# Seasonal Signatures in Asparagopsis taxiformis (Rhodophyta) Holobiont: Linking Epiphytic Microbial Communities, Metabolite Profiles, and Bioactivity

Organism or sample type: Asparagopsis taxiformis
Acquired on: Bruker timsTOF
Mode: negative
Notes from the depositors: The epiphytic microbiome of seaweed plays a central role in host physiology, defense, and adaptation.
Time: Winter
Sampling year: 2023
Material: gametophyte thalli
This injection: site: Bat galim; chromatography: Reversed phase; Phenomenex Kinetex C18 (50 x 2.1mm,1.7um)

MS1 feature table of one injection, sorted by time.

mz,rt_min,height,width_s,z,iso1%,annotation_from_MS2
272.973,0.42,1.3e4,10,-,-,
253.094,0.45,1.7e6,13,1,10,
313.115,0.45,1.3e5,11,1,12,C11H21O10-
193.072,0.45,7.9e3,11,-,-,
146.046,0.45,6.3e3,6,-,-,
374.881,0.45,3.1e3,7,-,-,
126.905,0.48,2.1e6,9,-,-,
124.992,0.48,9.8e5,10,1,3,C2H5O4S-
141.017,0.48,6.3e5,9,1,5,
289.071,0.48,5.0e5,9,1,10,
333.020,0.48,3.4e5,9,1,10,
392.976,0.48,2.7e5,9,1,11,
138.875,0.48,2.4e5,7,-,-,
347.029,0.48,2.2e5,9,1,10,
390.979,0.48,2.2e5,9,1,10,
116.973,0.48,1.9e5,7,-,-,
136.878,0.48,1.8e5,7,-,-,
182.825,0.48,1.7e5,9,-,-,
223.021,0.48,1.4e5,7,1,8,
160.922,0.48,1.2e5,7,-,-,
436.926,0.48,1.1e5,9,1,10,
162.920,0.48,1.1e5,7,-,-,
381.006,0.48,1.0e5,7,1,12,
180.827,0.48,8.8e4,9,-,-,
184.823,0.48,8.3e4,9,-,-,
371.074,0.48,8.0e4,5,-,-,
182.950,0.48,7.7e4,7,-,-,
305.024,0.48,7.1e4,5,-,-,
118.970,0.48,6.5e4,7,-,-,
434.928,0.48,5.4e4,9,1,10,
647.078,0.48,5.2e4,7,1,18,
228.898,0.48,4.6e4,9,-,-,
226.900,0.48,4.6e4,9,-,-,
280.980,0.48,4.6e4,5,-,-,
206.995,0.48,4.1e4,9,-,-,
645.080,0.48,3.9e4,5,1,20,
220.879,0.48,3.7e4,5,-,-,
174.931,0.48,3.4e4,5,-,-,
601.130,0.48,3.1e4,7,-,-,
242.926,0.48,3.1e4,5,-,-,
450.935,0.48,2.9e4,7,-,-,
244.924,0.48,2.9e4,5,-,-,
163.897,0.48,2.8e4,5,-,-,
184.947,0.48,2.7e4,9,-,-,
230.812,0.48,2.6e4,7,-,-,
228.814,0.48,2.6e4,7,-,-,
373.071,0.48,2.6e4,5,-,-,
106.981,0.48,2.6e4,9,-,-,
165.895,0.48,2.5e4,7,-,-,
415.023,0.48,2.5e4,5,-,-,
417.021,0.48,2.3e4,5,-,-,
603.128,0.48,2.3e4,7,-,-,
176.929,0.48,2.2e4,5,-,-,
691.028,0.48,2.2e4,7,-,-,
351.024,0.48,2.2e4,7,-,-,
286.857,0.48,2.1e4,5,-,-,
184.864,0.48,2.1e4,7,-,-,
448.937,0.48,1.8e4,7,-,-,
404.988,0.48,1.8e4,5,-,-,
264.954,0.48,1.8e4,5,-,-,
395.118,0.48,1.8e4,7,-,-,
240.909,0.48,1.8e4,7,-,-,
302.882,0.48,1.7e4,5,-,-,
119.947,0.48,1.7e4,5,-,-,
406.985,0.48,1.7e4,5,-,-,
299.099,0.48,1.6e4,14,-,-,
282.977,0.48,1.6e4,5,-,-,
284.859,0.48,1.5e4,5,-,-,
494.885,0.48,1.5e4,7,-,-,
474.980,0.48,1.4e4,5,-,-,
238.786,0.48,1.4e4,5,-,-,
166.018,0.48,1.3e4,9,-,-,
452.932,0.48,1.3e4,7,-,-,
693.026,0.48,1.2e4,7,-,-,
242.906,0.48,1.2e4,5,-,-,
689.030,0.48,1.2e4,7,-,-,
472.981,0.48,1.1e4,5,-,-,
102.957,0.48,1.1e4,7,-,-,
371.004,0.48,1.1e4,7,-,-,
496.883,0.48,1.0e4,7,-,-,
143.992,0.48,9.9e3,5,-,-,
508.893,0.48,8.8e3,5,-,-,
168.034,0.48,8.8e3,10,-,-,
316.090,0.48,8.7e3,7,-,-,
330.807,0.48,8.3e3,9,-,-,
342.818,0.48,8.2e3,5,-,-,
110.976,0.48,8.1e3,7,-,-,
388.765,0.48,8.0e3,5,-,-,
146.907,0.48,7.9e3,7,-,-,
148.905,0.48,7.8e3,7,-,-,
552.843,0.48,7.7e3,5,-,-,
209.970,0.48,7.5e3,5,-,-,
291.008,0.48,7.1e3,7,-,-,
428.964,0.48,7.1e3,7,-,-,
554.841,0.48,6.7e3,5,-,-,
453.008,0.48,6.6e3,7,-,-,
492.888,0.48,5.9e3,7,-,-,
121.944,0.48,5.9e3,7,-,-,
288.854,0.48,5.8e3,5,-,-,
274.886,0.48,5.5e3,7,-,-,
